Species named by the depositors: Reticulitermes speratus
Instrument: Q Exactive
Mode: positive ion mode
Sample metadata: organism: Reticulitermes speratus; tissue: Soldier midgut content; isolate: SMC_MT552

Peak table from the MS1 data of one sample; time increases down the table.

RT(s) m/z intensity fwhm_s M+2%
2396 591.5031 2.7e5 10 -
2396 824.6983 2.5e5 26 -
2396 798.6823 2.1e5 28 -
2398 826.7128 2.0e5 17 -
2398 246.1013 2.0e5 727 -
2400 766.6563 2.0e6 19 15
2400 771.6115 3.4e5 19 13
2402 654.5673 2.0e6 11 11
2402 787.5855 9.0e5 17 17
2402 675.4964 7.5e5 9 13
2402 659.5224 2.6e5 9 -
2402 847.6423 1.6e5 17 15
2402 845.6277 1.5e5 26 -
2407 792.6720 2.4e6 23 16
2407 813.6011 1.0e6 21 20
2407 852.7297 2.2e5 19 -
2407 873.6590 1.4e5 17 21
2409 797.6270 3.7e5 21 23
2409 906.2604 2.4e5 12 -
2409 907.2612 2.3e5 10 -
2409 908.2593 2.1e5 10 32
2411 680.5829 3.4e6 10 11
2411 701.5122 1.2e6 10 14
2411 685.5383 4.3e5 10 8
2417 614.5722 1.3e5 13 -
2424 796.6226 1.3e5 13 -
2426 640.5881 3.3e6 9 10
2426 661.5173 2.2e6 11 13
2426 645.5433 1.1e6 9 7
2444 573.9004 5.4e5 7 -
2444 624.5930 3.3e5 9 10
2444 645.5222 2.5e5 9 14
2451 832.6201 4.4e5 12 17
2451 848.5937 3.6e5 12 22
2451 666.6040 1.4e5 11 -
2453 810.6381 2.4e6 12 14
2455 620.4744 2.0e5 9 11
2467 896.7140 1.6e5 10 23
2468 980.2800 2.0e5 10 87
2476 798.6380 2.1e5 12 -
2484 794.6876 6.1e5 18 -
2484 815.6168 2.6e5 18 -
2494 824.6537 4.6e5 13 16
2498 682.5986 2.9e5 9 11
2570 890.7816 1.9e5 10 -
2597 916.7983 1.5e5 10 29
2630 834.7191 1.5e5 12 18
2645 764.6768 1.8e5 18 -
2680 896.7558 1.9e5 12 25
2691 778.6924 2.5e5 10 -
2692 766.6925 3.3e5 11 13
2694 804.7084 3.8e5 9 -
2694 862.7501 1.9e5 13 20
2694 825.6377 1.7e5 9 21
2696 896.7564 1.7e5 9 -
2699 813.6395 1.6e5 27 -
2701 793.7117 2.0e5 27 -
2701 922.7720 1.4e5 16 -
2705 880.7189 1.2e6 9 19
2705 901.6482 2.8e5 9 30
2710 818.7240 4.6e5 18 -
2710 839.6533 1.7e5 19 -
2712 792.7084 3.6e5 27 -
2712 780.7084 2.3e5 19 19
2714 948.7878 1.9e5 29 20
2731 844.7396 2.7e5 16 -
2731 806.7240 2.3e5 26 -
2731 832.7398 1.8e5 32 -
2739 896.7713 3.0e5 10 25
2742 924.7875 4.2e5 10 18
2742 945.7167 1.5e5 10 25
2745 950.8033 4.7e5 10 22
2745 971.7331 1.8e5 10 -
2756 794.7241 1.1e6 11 16
2756 815.6534 4.2e5 9 17
2756 924.7876 3.9e5 9 -
2756 799.6796 1.6e5 9 -
2756 945.7167 1.4e5 9 -
2760 820.7398 2.2e6 11 17
2760 841.6690 7.5e5 11 20
2760 950.8033 5.7e5 9 18
2760 825.6950 2.4e5 13 18
2760 971.7326 2.1e5 9 33
2771 846.7554 1.4e6 19 -
2771 867.6846 5.2e5 19 -
2771 851.7108 1.4e5 19 -
2775 808.7398 5.6e5 17 14
2775 829.6691 1.8e5 13 20
2779 834.7555 7.7e5 20 18
2779 855.6848 2.8e5 19 19
2780 872.7710 8.3e5 17 19
2780 893.7004 2.9e5 17 26
2786 898.7869 1.1e6 10 22
2786 919.7166 3.6e5 10 32
2790 860.7710 5.2e5 18 20
2790 881.7006 1.8e5 18 23
2798 874.7863 2.2e5 10 -
2802 900.8010 1.8e5 11 -
2804 886.7870 1.7e5 14 -
2813 796.7405 2.2e5 10 19
